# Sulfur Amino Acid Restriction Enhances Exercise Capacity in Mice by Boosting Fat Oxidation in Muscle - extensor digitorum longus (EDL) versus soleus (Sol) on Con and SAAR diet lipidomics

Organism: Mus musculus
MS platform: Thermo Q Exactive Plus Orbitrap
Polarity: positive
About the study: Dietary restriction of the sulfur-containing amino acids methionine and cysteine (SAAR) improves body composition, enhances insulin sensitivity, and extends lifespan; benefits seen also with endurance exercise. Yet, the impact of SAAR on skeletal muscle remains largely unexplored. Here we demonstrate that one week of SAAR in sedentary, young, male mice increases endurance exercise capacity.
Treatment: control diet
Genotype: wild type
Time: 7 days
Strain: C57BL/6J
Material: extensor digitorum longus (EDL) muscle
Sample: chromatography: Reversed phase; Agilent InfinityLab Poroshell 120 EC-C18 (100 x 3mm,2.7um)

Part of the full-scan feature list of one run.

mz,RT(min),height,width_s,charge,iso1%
692.412,8.15,3.9e5,17,-,-
610.371,8.15,3.7e5,13,-,-
372.289,8.15,3.7e5,7,-,-
257.153,8.15,3.1e5,22,-,-
253.195,8.18,2.5e6,13,1,20
444.368,8.18,1.9e6,14,1,25
676.417,8.18,7.6e5,15,1,40
916.517,8.18,6.5e5,29,-,-
279.174,8.18,4.9e5,8,-,-
548.274,8.18,4.1e5,8,-,-
354.242,8.18,4.1e5,7,-,-
746.562,8.18,3.9e5,31,-,-
556.441,8.20,2.7e6,11,1,34
722.446,8.20,8.4e5,11,1,41
364.320,8.20,6.9e5,29,-,-
668.413,8.20,6.5e5,8,-,-
570.355,8.20,5.9e5,10,1,45
596.355,8.20,5.8e5,11,1,42
851.707,8.20,5.4e5,8,-,-
421.367,8.20,4.9e5,11,-,-
377.304,8.20,4.8e5,72,-,-
631.469,8.22,2.9e6,12,1,45
583.364,8.22,1.7e6,8,1,29
935.625,8.22,1.7e6,8,1,57
597.379,8.22,1.0e6,7,1,47
627.390,8.22,9.1e5,7,1,41
609.379,8.22,7.9e5,8,-,-
918.534,8.22,7.0e5,33,1,54
255.174,8.22,6.9e5,24,-,-
626.513,8.22,6.5e5,10,1,54
426.638,8.22,6.4e5,11,-,-
426.075,8.22,6.4e5,10,-,-
461.340,8.22,4.8e5,11,-,-
349.294,8.22,4.4e5,8,-,-
324.289,8.22,4.2e5,19,-,-
744.444,8.22,3.7e5,11,-,-
611.395,8.22,3.6e5,6,-,-
327.289,8.22,3.3e5,33,-,-
389.267,8.22,3.3e5,33,-,-
527.434,8.22,3.3e5,14,-,-
